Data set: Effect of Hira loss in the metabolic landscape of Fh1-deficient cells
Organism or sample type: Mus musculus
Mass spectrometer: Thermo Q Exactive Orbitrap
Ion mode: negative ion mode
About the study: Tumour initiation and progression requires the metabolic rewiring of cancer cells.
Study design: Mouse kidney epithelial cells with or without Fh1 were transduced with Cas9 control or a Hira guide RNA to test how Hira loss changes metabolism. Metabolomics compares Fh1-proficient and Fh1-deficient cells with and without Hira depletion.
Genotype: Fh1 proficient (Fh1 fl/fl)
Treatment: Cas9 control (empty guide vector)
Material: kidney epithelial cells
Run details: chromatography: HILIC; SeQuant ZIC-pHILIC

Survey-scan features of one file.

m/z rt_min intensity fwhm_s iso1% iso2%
101.061 0.33 2.0e6 9 - -
170.997 0.61 1.3e6 29 - -
170.997 0.68 1.3e6 8 - -
172.958 0.76 1.5e6 37 - -
101.061 0.94 2.0e6 11 - -
170.997 1.08 1.6e6 24 - -
172.958 1.14 1.7e6 24 - -
101.061 1.18 2.1e6 36 - -
139.007 1.18 1.3e6 48 3 -
773.535 1.23 2.3e6 8 52 19
819.520 1.23 1.5e6 8 54 -
747.520 1.25 1.9e6 12 72 -
885.552 1.25 1.9e6 8 51 29
745.505 1.25 1.4e6 8 - -
473.284 1.27 7.5e6 8 30 5
273.128 1.27 1.1e6 8 32 -
655.424 1.29 1.3e6 9 40 11
746.514 1.29 1.2e6 14 - -
311.169 1.31 1.6e6 9 19 -
325.185 1.31 1.3e6 9 19 -
265.149 1.33 1.1e7 7 12 4
283.265 1.33 4.1e6 10 18 -
298.944 1.35 1.9e7 7 4 4
255.234 1.35 5.7e6 9 15 -
281.249 1.35 2.7e6 10 20 -
388.157 1.37 7.3e6 13 24 3
792.542 1.37 4.5e6 17 43 14
818.557 1.37 4.5e6 17 47 -
790.526 1.37 1.6e6 15 46 -
251.096 1.37 1.1e6 6 - -
293.177 1.39 4.5e6 8 17 -
820.572 1.39 3.5e6 19 46 15
846.588 1.39 3.2e6 19 46 -
277.182 1.39 2.8e6 7 20 -
395.245 1.43 1.5e7 10 24 4
353.050 1.43 1.9e6 7 19 -
157.124 1.46 2.7e6 51 - -
339.182 1.50 2.1e6 8 20 -
238.109 1.54 2.6e6 12 13 -
143.108 1.54 2.3e6 42 - -
237.125 1.56 5.3e6 8 12 -
129.056 1.58 1.4e7 5 6 -
190.055 1.58 6.0e6 3 8 -
220.065 1.58 4.0e6 3 - -
188.093 1.58 2.3e6 6 - -
199.061 1.58 1.5e6 6 - -
183.073 1.58 1.4e6 7 - -
139.093 1.60 8.1e6 5 9 -
178.051 1.60 3.2e6 7 6 -
173.046 1.60 1.7e6 20 - -
157.051 1.60 1.2e6 22 - -
296.115 1.60 1.2e6 5 - -
282.099 1.60 1.1e6 8 15 -
183.083 1.62 3.5e8 8 10 1
182.077 1.62 1.4e7 8 - -
140.072 1.62 4.7e6 12 8 -
367.173 1.62 4.1e6 6 20 -
310.130 1.62 1.7e6 8 16 -
176.039 1.62 1.2e6 8 11 -
166.055 1.64 1.5e7 31 - -
184.062 1.64 1.8e6 22 13 -
147.030 1.64 1.3e6 21 8 -
402.194 1.66 2.2e6 8 21 -
215.057 1.66 1.3e6 22 13 -
218.104 1.70 2.6e7 9 10 1
437.215 1.70 1.2e6 7 16 -
101.061 1.72 2.0e6 14 - -
353.050 1.73 1.8e6 21 20 -
169.099 1.75 2.9e6 13 10 -
139.007 1.77 1.7e6 32 4 5
170.997 1.81 1.7e6 14 - -
94.981 1.83 2.9e6 57 - -
190.072 1.85 2.5e6 9 7 2
75.008 1.85 1.6e6 5 - -
93.035 1.93 1.2e6 7 - -
143.108 1.95 1.7e6 7 - -
75.009 1.97 4.0e7 5 2 -
172.958 1.97 1.2e6 23 - -
143.108 2.06 1.9e6 15 - -
75.009 2.08 6.6e7 5 - -
75.009 2.10 6.0e7 10 - -
75.009 2.14 6.5e7 7 2 1
93.035 2.14 1.3e6 13 - -
75.009 2.18 6.8e7 12 0 1
93.035 2.28 1.2e6 5 - -
101.061 2.30 2.2e6 28 - -
157.124 2.30 2.1e6 12 - -
143.108 2.33 2.0e6 7 - -
171.139 2.37 1.7e6 387 - -
143.108 2.41 2.0e6 5 - -
157.124 2.43 2.2e6 15 - -
93.035 2.43 1.3e6 16 - -
75.009 2.45 2.6e7 6 - -
255.234 2.45 1.5e6 23 21 -
129.056 2.49 3.1e6 8 6 -
213.056 2.51 2.8e6 8 12 -
238.109 2.53 2.7e6 23 13 -
239.141 2.53 1.6e6 33 13 -
166.055 2.55 1.1e7 25 - -
154.088 2.55 1.3e6 6 9 -
237.125 2.57 9.5e6 6 12 1
333.078 2.57 3.1e6 5 - -
171.067 2.57 2.5e6 3 - -
241.072 2.57 2.3e6 6 12 -
556.327 2.57 1.4e6 5 - -
106.041 2.57 1.3e6 6 - -
183.083 2.59 7.3e8 3 10 1
353.050 2.59 6.3e7 3 21 3
182.077 2.59 2.8e7 3 - -
178.052 2.59 6.6e6 3 10 -
115.040 2.59 3.4e6 5 - -
115.077 2.59 3.4e6 144 - -
101.061 2.59 2.8e6 16 - -
157.051 2.59 2.8e6 5 3 -
121.030 2.59 2.7e6 6 - -
199.062 2.59 2.5e6 5 4 -
121.041 2.59 2.4e6 3 - -
134.048 2.59 2.1e6 3 - -
155.035 2.59 1.6e6 5 - -
87.045 2.59 1.5e6 185 - -
394.171 2.59 1.4e6 3 - -
226.109 2.59 1.3e6 5 - -
236.094 2.59 1.2e6 6 - -
143.035 2.61 1.9e6 5 - -
248.974 2.63 1.4e6 69 - -
133.992 2.65 2.2e6 5 - -
168.067 2.67 8.3e6 7 8 -
345.127 2.67 1.1e6 5 19 -
101.061 2.70 2.1e6 6 - -
160.062 2.80 1.2e6 9 5 -
87.009 2.82 7.6e6 5 5 1
94.981 2.82 2.5e6 38 - -
101.061 2.84 2.1e6 13 - -
87.009 2.86 1.0e7 7 3 1
281.100 2.88 2.0e6 10 10 2
437.215 2.88 1.9e6 7 19 3
218.104 2.90 2.2e7 9 9 1
89.024 2.92 6.4e6 9 - -
101.061 2.98 2.0e6 5 - -
130.051 2.98 1.2e6 9 9 -
129.039 3.02 1.9e6 10 - -
190.072 3.09 4.1e6 10 7 -
166.018 3.13 5.7e6 9 4 4
89.025 3.17 1.8e7 6 - -
93.035 3.17 1.1e6 17 - -
157.124 3.19 2.0e6 42 - -
89.024 3.21 2.3e7 14 - -
101.061 3.21 2.1e6 14 - -
146.046 3.23 1.1e6 15 - -
160.062 3.25 1.7e6 10 7 -
181.051 3.29 2.1e6 10 10 -
89.025 3.40 1.1e8 6 0 1
187.042 3.40 4.4e7 9 6 1
186.046 3.40 1.1e7 9 7 25
90.028 3.40 3.3e6 13 - -
221.013 3.40 2.5e6 5 - -
146.046 3.40 2.2e6 10 - -
101.061 3.40 2.2e6 12 - -
270.976 3.42 1.4e6 10 - -
164.072 3.46 7.1e7 10 10 -
170.997 3.46 2.8e6 38 5 5
147.045 3.46 1.5e6 7 9 -
140.072 3.46 1.5e6 64 9 -
217.083 3.46 1.4e6 12 7 -
89.025 3.48 8.2e7 6 0 -
302.001 3.48 2.7e6 48 - -
139.007 3.48 2.7e6 25 5 5
338.038 3.48 2.4e6 9 11 6
129.039 3.50 2.6e6 15 - -
101.061 3.54 2.1e6 10 - -
146.046 3.57 3.8e6 17 5 -
94.981 3.63 3.5e6 25 - -
157.124 3.65 2.0e6 34 - -
101.061 3.67 2.1e6 7 - -
146.966 3.83 1.8e6 10 - -
130.087 3.96 7.7e7 13 6 -
157.124 3.96 2.1e6 7 - -
128.030 3.96 1.4e6 10 - -
128.036 4.00 2.7e8 14 5 1
217.083 4.00 5.3e6 15 8 2
339.124 4.00 1.7e6 17 11 3
257.079 4.02 4.3e6 10 11 -
302.001 4.04 3.4e6 18 8 8
157.124 4.04 2.1e6 10 - -
91.022 4.04 2.0e6 200 - -
279.060 4.04 1.3e6 15 11 -
101.061 4.06 2.3e6 15 - -
176.057 4.06 1.5e6 14 9 5
93.035 4.06 1.1e6 15 - -
155.010 4.08 2.3e6 13 - -
111.020 4.08 1.8e6 14 6 -
126.905 4.08 1.2e6 9 - -
101.061 4.17 2.2e6 23 - -
115.077 4.19 2.5e6 167 - -
115.004 4.25 1.4e6 7 - -
237.125 4.33 2.4e6 35 12 -
187.073 4.33 1.6e6 16 8 -
146.046 4.35 3.0e7 20 5 11
115.004 4.35 1.9e6 10 4 -
116.035 4.35 1.3e6 21 - -
